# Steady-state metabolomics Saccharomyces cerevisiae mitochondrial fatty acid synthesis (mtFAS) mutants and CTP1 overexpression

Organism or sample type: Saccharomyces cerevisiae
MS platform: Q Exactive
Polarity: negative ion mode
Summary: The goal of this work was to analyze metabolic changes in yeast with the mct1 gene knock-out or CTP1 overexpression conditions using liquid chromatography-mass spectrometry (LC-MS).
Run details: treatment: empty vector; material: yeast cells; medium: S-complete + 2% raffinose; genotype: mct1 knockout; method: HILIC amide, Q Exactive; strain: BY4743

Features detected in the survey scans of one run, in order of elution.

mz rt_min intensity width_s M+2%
72.009 9.93 6.5e6 3 -
246.955 9.93 2.2e6 16 -
130.023 9.93 3.5e6 16 -
118.055 9.93 2.5e6 3 -
116.929 9.94 5.0e6 2 -
101.025 9.94 5.0e6 23 -
417.151 9.95 1.8e6 13 -
119.055 9.97 4.1e6 4 -
307.123 9.97 3.2e6 28 -
274.074 9.97 2.9e6 13 -
88.043 9.98 3.6e6 2 -
118.054 9.98 3.6e6 14 -
106.041 9.99 4.1e6 1 -
103.040 10.00 3.4e6 22 -
293.029 10.03 6.5e6 16 -
115.921 10.04 5.0e6 12 -
275.065 10.04 3.4e6 19 -
128.036 10.04 2.4e6 19 -
119.055 10.04 6.5e6 16 -
129.024 10.04 5.3e6 2 -
412.087 10.05 6.0e6 13 38
295.024 10.06 2.6e6 17 -
129.024 10.06 4.2e6 5 -
115.921 10.07 5.3e6 2 -
275.088 10.07 3.4e6 12 -
155.976 10.07 1.8e6 19 -
174.041 10.08 1.7e6 12 -
259.091 10.08 1.0e7 19 -
115.921 10.08 5.4e6 4 -
100.934 10.08 2.5e6 37 -
486.158 10.10 7.9e6 20 -
758.047 10.10 1.6e6 33 19
459.139 10.11 2.7e6 19 -
542.220 10.12 1.7e6 15 -
454.193 10.13 9.2e6 31 -
386.094 10.13 1.3e6 23 -
106.041 10.14 4.5e6 1 -
203.029 10.14 3.3e6 18 -
116.929 10.19 7.1e6 25 -
146.966 10.19 1.7e6 27 -
106.041 10.19 7.5e6 1 -
73.030 10.21 3.5e6 1 -
106.041 10.27 9.9e6 1 -
109.041 10.27 1.6e6 1 -
132.057 10.27 1.6e6 1 -
130.041 10.27 1.5e6 1 -
91.030 10.27 1.3e6 1 -
194.906 10.28 2.2e6 22 -
261.073 10.32 5.1e6 26 -
130.051 10.36 3.7e6 16 -
242.080 10.37 1.5e6 16 -
71.014 10.38 3.0e6 2 -
88.041 10.45 9.6e6 6 -
106.041 10.48 3.4e6 2 -
127.052 10.48 1.6e6 14 -
232.939 10.51 1.4e6 16 -
133.009 10.52 2.1e6 14 -
89.025 10.53 3.3e6 2 -
106.041 10.53 2.6e6 1 -
133.010 10.56 2.6e6 3 -
258.182 10.57 2.6e6 18 -
116.007 10.58 2.5e6 2 -
164.039 10.59 8.4e6 15 -
331.948 10.63 2.4e6 18 -
106.041 10.63 2.9e6 1 -
88.041 10.64 6.1e6 1 -
310.989 10.64 2.1e6 17 -
784.150 10.65 1.8e6 14 -
274.025 10.66 7.0e6 16 -
348.980 10.67 2.5e6 9 -
224.926 10.67 2.0e6 12 -
341.109 10.69 1.0e7 15 -
441.034 10.69 4.2e6 13 -
178.884 10.69 2.4e6 11 -
72.993 10.69 2.2e6 34 -
87.009 10.69 1.4e6 4 -
106.041 10.69 3.3e6 1 -
128.040 10.71 6.8e6 3 -
171.078 10.71 2.9e6 30 -
464.946 10.71 1.4e6 12 -
134.018 10.71 8.1e6 38 -
388.966 10.71 2.9e6 10 -
429.016 10.72 4.3e6 12 -
74.027 10.72 2.0e6 2 -
115.921 10.73 4.1e6 4 -
351.039 10.73 2.0e6 12 -
135.019 10.73 2.0e6 18 -
342.112 10.73 1.6e6 13 -
467.117 10.74 7.3e6 11 -
267.011 10.74 3.4e6 13 -
411.006 10.75 5.9e6 13 -
302.049 10.75 1.8e6 11 -
158.046 10.75 1.6e6 6 -
227.961 10.75 2.6e6 23 -
483.116 10.75 2.4e6 11 -
231.099 10.75 2.2e6 13 -
405.946 10.75 1.8e6 13 -
263.071 10.76 5.8e6 13 -
74.027 10.76 1.3e6 1 -
114.056 10.76 2.0e6 13 -
146.040 10.77 1.6e6 4 -
635.101 10.77 1.6e6 9 -
468.120 10.77 1.6e6 9 -
106.041 10.78 2.5e6 2 -
230.067 10.80 1.7e6 13 -
401.948 10.80 1.7e6 12 -
176.057 10.80 1.6e6 14 -
217.017 10.80 1.6e6 12 -
111.020 10.80 1.4e6 4 -
292.986 10.80 3.3e6 14 -
499.076 10.81 5.1e6 13 -
292.978 10.81 4.8e6 13 -
472.149 10.81 3.5e6 24 -
195.051 10.81 3.1e6 23 -
192.981 10.81 1.9e6 14 -
89.025 10.81 4.1e6 25 -
165.960 10.81 3.3e6 22 -
146.053 10.81 2.8e6 3 -
337.023 10.81 2.6e6 13 -
248.077 10.81 2.6e6 12 -
353.018 10.81 2.3e6 14 -
404.947 10.81 1.8e6 12 -
129.044 10.81 1.3e6 2 -
106.041 10.82 1.8e6 1 -
236.988 10.82 1.7e6 15 -
408.151 10.82 1.6e6 9 -
146.040 10.83 3.3e6 4 -
407.947 10.83 2.3e6 15 -
336.039 10.83 2.3e6 13 -
146.065 10.83 2.2e6 3 -
147.043 10.83 2.1e6 6 -
368.958 10.83 1.0e7 16 -
487.178 10.83 3.5e6 8 11
525.133 10.83 1.4e6 10 -
291.985 10.84 1.0e7 14 -
297.022 10.84 4.4e6 17 -
227.067 10.84 1.7e6 7 -
245.971 10.84 5.7e6 20 -
100.934 10.85 4.7e6 23 -
158.046 10.85 1.8e6 14 -
125.001 10.85 1.4e6 10 -
168.028 10.85 2.3e6 20 -
686.100 10.85 1.8e6 16 -
128.030 10.86 1.5e6 5 -
146.041 10.87 4.3e6 1 -
314.097 10.87 1.8e6 12 -
174.970 10.87 6.8e6 19 -
112.938 10.87 1.4e6 3 -
612.160 10.89 1.7e6 15 -
109.041 10.89 2.4e6 6 -
128.030 10.89 2.3e6 3 -
257.043 10.90 1.6e6 10 -
182.987 10.90 1.5e6 7 -
146.040 10.91 6.4e6 3 -
109.041 10.92 2.3e6 1 -
146.065 10.92 5.0e6 6 -
106.041 10.92 1.8e6 2 -
73.793 10.93 3.7e6 13 -
73.792 10.93 1.6e6 12 -
82.030 10.93 1.3e6 3 -
286.002 10.93 3.3e6 14 -
87.009 10.94 1.6e6 13 -
351.014 10.94 1.5e6 13 -
132.035 10.94 1.4e6 2 -
666.123 10.95 5.2e6 13 -
411.082 10.95 3.3e6 8 -
348.034 10.95 1.8e6 10 -
82.030 10.95 1.5e6 1 -
146.041 10.95 8.0e6 6 -
698.149 10.95 2.6e6 6 -
78.959 10.95 1.5e6 11 -
115.921 10.96 6.7e6 14 -
331.055 10.96 4.2e6 18 -
349.019 10.96 4.0e6 18 -
131.046 10.96 3.0e6 2 -
132.035 10.96 2.0e6 1 -
504.172 10.96 2.0e6 13 -
128.031 10.96 2.5e6 6 -
697.147 10.96 8.7e6 9 -
303.029 10.96 5.2e6 12 -
125.036 10.96 2.7e6 15 -
315.081 10.97 1.0e7 22 -
404.044 10.97 1.7e6 7 -
406.002 10.98 5.4e6 17 -
146.054 10.98 3.6e6 17 -
77.351 10.98 1.4e6 9 -
146.041 10.99 8.5e6 2 -
131.046 10.99 7.0e6 2 -
147.043 10.99 3.9e6 9 -
184.971 10.99 1.9e6 21 -
84.046 10.99 1.8e6 9 -
82.030 10.99 1.5e6 3 -
146.065 10.99 5.1e6 3 -
96.960 10.99 2.3e6 14 -
102.058 11.00 9.7e6 16 -
99.926 11.00 2.7e6 23 -
331.046 11.00 2.7e6 15 -
100.041 11.01 1.7e6 8 -
103.060 11.01 8.0e6 18 -
407.003 11.01 1.4e6 7 -
